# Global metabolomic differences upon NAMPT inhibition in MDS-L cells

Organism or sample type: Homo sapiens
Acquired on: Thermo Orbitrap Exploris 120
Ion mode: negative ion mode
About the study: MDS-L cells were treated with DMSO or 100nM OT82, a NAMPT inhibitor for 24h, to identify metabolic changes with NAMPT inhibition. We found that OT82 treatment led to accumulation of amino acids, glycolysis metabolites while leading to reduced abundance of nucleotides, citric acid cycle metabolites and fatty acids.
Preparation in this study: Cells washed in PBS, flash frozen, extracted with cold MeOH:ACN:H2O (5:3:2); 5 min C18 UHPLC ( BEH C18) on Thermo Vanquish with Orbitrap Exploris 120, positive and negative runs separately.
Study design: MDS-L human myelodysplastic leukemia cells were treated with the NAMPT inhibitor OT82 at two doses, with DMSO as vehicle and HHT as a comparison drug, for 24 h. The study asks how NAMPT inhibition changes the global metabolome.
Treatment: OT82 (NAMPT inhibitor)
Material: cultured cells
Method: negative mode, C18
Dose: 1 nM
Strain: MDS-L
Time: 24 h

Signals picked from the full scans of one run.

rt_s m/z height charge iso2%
46 701.942 1.6e5 - -
46 566.923 1.6e5 - -
46 922.904 1.5e5 - -
46 612.946 1.3e5 - -
46 758.981 3.0e5 - -
46 760.896 2.4e5 - -
46 610.905 2.1e5 - -
46 374.943 1.8e5 - -
46 768.926 1.8e5 - -
46 774.911 1.7e5 - -
46 678.956 1.1e5 - -
46 388.959 3.6e5 - -
46 536.933 2.9e5 - -
46 692.991 2.8e5 - -
46 454.930 2.4e5 - -
46 238.968 1.9e5 - -
46 686.924 1.9e5 - -
46 522.918 1.5e5 - -
46 774.956 1.2e5 - -
46 772.996 4.0e5 - -
46 796.958 3.9e5 - -
46 624.965 3.1e5 - -
46 854.998 3.0e5 - -
46 706.968 2.2e5 - -
46 692.973 1.9e5 - -
46 936.918 1.3e5 - -
46 708.947 1.1e5 - -
47 700.940 4.3e5 - -
47 782.942 3.9e5 - -
47 553.037 3.6e5 - -
47 878.960 2.8e5 - -
47 840.984 2.5e5 - -
47 702.981 2.2e5 - -
47 960.963 1.5e5 - -
47 888.909 8.8e4 - -
47 524.004 3.6e5 - -
47 879.045 3.5e5 - -
47 864.945 2.9e5 - -
47 635.040 2.5e5 - -
47 238.994 1.8e5 - -
47 946.948 1.7e5 - -
47 754.994 1.5e5 - -
47 130.944 1.5e5 - -
47 842.976 1.4e5 - -
47 322.995 9.6e4 - -
47 486.007 2.1e5 - -
47 813.015 1.9e5 - -
47 683.942 1.8e5 - -
47 71.014 1.7e5 - -
47 673.028 1.6e5 - -
47 768.020 1.5e5 - -
47 644.974 1.4e5 - -
47 360.999 1.2e5 - -
47 119.035 1.2e5 - -
47 724.944 1.0e5 - -
47 832.984 9.2e4 - -
47 442.001 3.6e5 - -
47 822.006 2.3e5 - -
47 635.974 1.9e5 - -
47 802.014 1.8e5 - -
47 794.966 1.6e5 - -
47 494.970 1.6e5 - -
47 121.030 1.4e5 - -
48 702.026 4.1e5 1 -
48 129.006 2.8e5 - -
48 764.977 2.1e5 - -
48 860.995 1.9e5 1 -
48 784.029 1.9e5 - -
48 129.056 1.7e5 - -
48 562.994 1.6e5 - -
48 821.983 1.5e5 - -
48 732.494 1.4e5 - -
48 113.024 1.4e5 - -
48 860.958 1.3e5 - -
48 589.958 1.3e5 - -
48 814.497 1.1e5 - -
48 577.010 3.9e5 - -
48 532.983 3.4e5 - -
48 375.015 3.2e5 - -
48 508.965 3.1e5 - -
48 709.979 3.0e5 - -
48 682.974 2.9e5 - -
48 539.022 2.4e5 - -
48 411.991 2.2e5 - -
48 635.996 2.2e5 - -
48 802.953 2.2e5 1 -
48 691.970 2.1e5 - -
48 851.012 2.1e5 - -
48 884.956 2.1e5 - -
48 847.988 2.1e5 - -
48 637.967 1.9e5 - -
48 918.011 1.9e5 - -
48 553.011 1.9e5 - -
48 947.032 1.9e5 - -
48 795.007 1.9e5 - -
48 725.485 1.8e5 - -
48 404.003 1.7e5 - -
48 760.974 1.7e5 - -
48 956.976 1.7e5 - -
48 843.016 1.6e5 - -
48 915.968 1.6e5 - -
48 731.951 1.5e5 - -
48 234.981 1.5e5 - -
48 152.978 1.5e5 - -
48 587.982 1.4e5 - -
48 540.103 1.4e5 - -
48 362.081 1.4e5 - -
48 937.000 1.4e5 - -
48 479.978 1.3e5 - -
48 791.982 1.3e5 - -
48 576.973 1.2e5 - -
48 649.948 1.2e5 - -
48 838.980 8.0e4 - -
48 620.979 3.4e5 - -
48 740.958 3.3e5 - -
48 762.960 3.2e5 - -
48 813.995 3.1e5 - -
48 376.097 2.7e5 - -
48 654.961 2.7e5 - -
48 680.958 2.6e5 1 -
48 836.976 2.5e5 - -
48 874.974 2.4e5 - -
48 650.968 2.4e5 - -
48 458.100 2.4e5 - -
48 657.976 2.3e5 - -
48 650.013 2.2e5 - -
48 582.980 2.2e5 - -
48 818.968 2.1e5 - -
48 746.986 2.0e5 - -
48 720.012 1.8e5 - -
48 616.974 1.7e5 - -
48 185.043 1.5e5 - -
48 884.997 1.5e5 - -
48 643.482 1.4e5 - -
48 823.942 1.4e5 - -
48 863.486 1.3e5 - -
48 836.007 1.3e5 - -
48 952.944 1.1e5 - -
48 636.992 1.1e5 - -
48 443.002 1.1e5 - -
48 142.996 9.4e4 - -
48 651.008 8.5e4 - -
48 731.992 4.2e5 - -
48 743.973 3.9e5 - -
48 615.995 3.9e5 - -
48 601.979 3.1e5 - -
48 702.970 3.0e5 - -
48 970.993 2.8e5 - -
48 664.983 2.8e5 - -
48 294.093 2.4e5 - -
48 784.975 2.3e5 2 -
48 825.976 2.2e5 - -
48 628.983 2.2e5 - -
48 884.017 1.9e5 - -
48 691.492 1.9e5 - -
48 773.973 1.9e5 - -
48 754.005 1.9e5 - -
48 719.970 1.8e5 - -
48 877.010 1.8e5 - -
48 895.998 1.8e5 - -
48 594.990 1.5e5 - -
48 720.950 1.4e5 - -
48 929.991 1.3e5 - -
48 732.015 1.3e5 - -
48 850.023 1.2e5 - -
48 717.999 1.2e5 - -
48 113.989 1.2e5 - -
48 684.484 1.1e5 - -
48 524.959 1.1e5 - -
48 640.964 1.1e5 - -
48 739.502 1.1e5 - -
49 307.027 4.2e5 - -
49 697.998 4.1e5 - -
49 696.989 3.7e5 - -
49 769.011 3.0e5 - -
49 661.970 2.8e5 2 -
49 567.986 2.6e5 - -
49 668.977 2.4e5 - -
49 414.006 2.0e5 - -
49 613.960 1.9e5 - -
49 717.977 1.8e5 - -
49 705.984 1.5e5 - -
49 750.980 1.5e5 - -
49 120.032 1.4e5 - -
49 898.935 1.4e5 - -
49 900.971 1.4e5 - -
49 773.495 1.3e5 - -
49 692.952 1.3e5 - -
49 869.997 1.1e5 - -
49 657.499 1.1e5 - -
49 679.010 1.1e5 - -
49 881.002 8.7e4 - -
49 948.982 8.3e4 - -
49 778.992 4.0e5 1 -
49 683.982 3.7e5 - -
49 457.018 2.9e5 - -
49 627.976 2.5e5 - -
49 579.967 2.4e5 2 -
49 688.011 2.3e5 - -
49 702.982 2.3e5 - -
49 695.963 2.3e5 - -
49 586.974 2.3e5 - -
49 765.985 2.2e5 2 -
49 904.964 2.0e5 - -
49 903.986 1.8e5 - -
49 532.947 1.7e5 - -
49 658.976 1.7e5 - -
49 404.998 1.6e5 - -
49 713.004 1.5e5 - -
49 798.045 1.4e5 - -
49 572.959 1.4e5 - -
49 615.953 1.3e5 - -
49 870.940 1.3e5 - -
49 509.989 1.2e5 - -
49 896.978 1.2e5 - -
49 621.469 1.2e5 - -
49 837.957 9.7e4 - -
49 788.938 9.4e4 - -
49 740.978 9.4e4 - -
49 173.104 9.1e4 - -
49 538.975 4.2e5 - -
49 628.966 4.0e5 - -
49 710.970 4.0e5 - -
49 480.991 3.8e5 - -
49 442.993 3.7e5 - -
49 754.974 3.5e5 - -
49 428.022 3.5e5 - -
49 464.959 3.5e5 - -
49 672.970 3.5e5 - -
49 210.008 3.4e5 - -
49 374.969 3.1e5 - -
49 926.967 3.1e5 - -
49 712.962 3.0e5 - -
49 658.000 2.4e5 - -
49 799.000 2.0e5 - -
49 799.979 1.9e5 - -
49 833.964 1.9e5 - -
49 862.983 1.8e5 - -
49 668.958 1.8e5 - -
49 496.009 1.7e5 - -
49 562.936 1.6e5 - -
49 814.975 1.6e5 - -
49 966.959 1.5e5 - -
49 650.491 1.4e5 - -
49 569.005 1.3e5 - -
49 904.010 1.3e5 - -
49 609.489 1.3e5 - -
49 633.955 1.3e5 - -
49 568.964 1.2e5 - -
49 925.019 1.2e5 - -
49 500.977 1.2e5 - -
49 414.961 1.0e5 - -
49 722.939 9.6e4 - -
50 614.986 4.2e5 - -
50 306.981 4.0e5 - -
50 576.952 3.9e5 - -
50 912.951 3.6e5 - -
50 844.964 3.3e5 - -
50 672.992 3.0e5 - -
50 606.008 2.9e5 - -
50 575.997 2.5e5 - -
50 621.024 2.0e5 - -
50 807.968 1.8e5 - -
50 890.947 1.3e5 - -
50 824.028 1.3e5 - -
50 895.018 1.2e5 - -
50 703.473 1.0e5 - -
50 737.466 1.0e5 - -
50 933.013 1.0e5 - -
50 606.963 1.0e5 - -
50 846.922 9.8e4 - -
50 649.989 3.9e5 - -
50 792.972 3.2e5 - -
50 600.971 2.8e5 - -
50 822.961 2.6e5 - -
50 568.010 2.1e5 - -
50 755.953 1.8e5 - -
50 620.966 1.5e5 - -
50 866.979 1.4e5 - -
50 696.953 1.2e5 - -
50 635.961 1.1e5 - -
50 672.943 9.6e4 - -
50 115.040 9.5e4 - -
50 830.949 3.6e5 - -
50 456.972 3.6e5 - -
50 736.965 2.8e5 - -
50 732.971 2.4e5 - -
50 777.967 2.3e5 - -
50 662.948 1.6e5 - -
50 789.947 1.4e5 - -
50 846.979 1.4e5 - -
50 127.997 9.2e4 - -
50 100.010 8.9e4 - -
50 658.955 2.9e5 - -
50 630.959 2.6e5 - -
50 726.942 2.0e5 - -
50 751.960 2.0e5 - -
50 397.975 1.3e5 - -
50 649.947 1.3e5 - -
50 647.954 1.2e5 - -
50 487.001 1.0e5 - -
50 113.994 9.7e4 - -
50 707.944 8.7e4 - -
50 418.933 7.8e4 - -
50 580.945 7.3e4 - -
51 590.968 4.1e5 - -
51 524.996 2.8e5 - -
51 428.977 2.8e5 - -
51 698.948 1.7e5 - -
51 278.987 1.3e5 - -
51 584.939 1.3e5 - -
51 808.945 1.3e5 - -
51 418.974 1.1e5 - -
51 780.950 8.0e4 - -
51 382.956 3.1e5 - -
51 360.989 3.0e5 - -
51 450.980 2.8e5 - -
51 494.949 2.3e5 - -
51 426.961 2.3e5 - -
51 436.964 1.9e5 - -
51 682.916 1.4e5 - -
51 616.944 1.2e5 - -
51 384.972 1.1e5 - -
51 652.927 1.0e5 - -
51 548.957 9.1e4 - -
51 496.964 5.7e4 - -
51 142.975 3.1e5 - -
51 518.967 2.6e5 - -
51 346.974 2.0e5 - -
51 412.946 1.8e5 - -
51 344.958 1.7e5 - -
51 171.028 1.2e5 - -
51 330.964 1.0e5 - -
51 480.933 1.0e5 - -
51 173.104 9.9e4 - -
51 398.930 9.9e4 - -
51 450.944 9.7e4 - -
51 534.941 8.9e4 - -
51 334.951 8.8e4 - -
51 602.929 7.5e4 - -
51 128.960 5.9e4 - -
51 470.961 5.6e4 - -
51 576.926 5.0e4 - -
51 368.977 2.1e5 - -
51 504.952 1.2e5 - -
51 386.943 1.2e5 - -
51 97.041 8.7e4 - -
51 384.951 7.8e4 - -
51 604.920 7.0e4 - -
51 552.907 6.4e4 - -
51 494.923 6.1e4 - -
51 484.920 4.9e4 - -
52 286.974 2.2e5 - -
52 454.930 1.3e5 - -
52 466.954 8.5e4 - -
52 502.936 8.2e4 - -
52 420.933 7.5e4 - -
52 520.925 6.8e4 - -
52 570.923 4.7e4 - -
52 224.952 4.6e4 - -
52 542.928 4.4e4 - -
52 252.947 4.0e4 - -
52 524.913 3.8e4 - -
52 262.955 1.6e5 - -
52 306.955 1.4e5 - -
52 330.943 1.2e5 - -
52 422.949 9.9e4 - -
52 254.926 9.3e4 - -
52 302.969 8.6e4 - -
52 368.940 7.9e4 - -
52 196.983 6.9e4 - -
52 452.938 6.1e4 - -
52 490.936 6.1e4 - -
52 302.948 5.6e4 - -
52 238.968 5.3e4 - -
52 308.953 5.0e4 - -
52 638.911 4.9e4 - -
52 480.907 4.7e4 - -
52 284.916 4.0e4 - -
52 340.916 3.9e4 - -
52 546.879 3.7e4 - -
52 158.939 3.7e4 - -
52 306.937 3.6e4 - -
52 518.910 3.6e4 - -
52 410.904 3.6e4 - -
52 94.030 3.3e4 - -
52 538.892 3.3e4 - -
52 127.038 3.2e4 - -
52 456.946 3.1e4 - -
52 204.971 3.2e5 - -
52 354.961 1.8e5 - -
52 434.948 8.2e4 - -
52 358.911 6.4e4 - -
52 286.937 5.5e4 - -
52 164.978 5.4e4 - -
52 114.980 5.1e4 - -
52 134.035 4.7e4 - -
52 562.910 4.1e4 - -
52 368.919 3.9e4 - -
52 128.981 3.2e4 - -
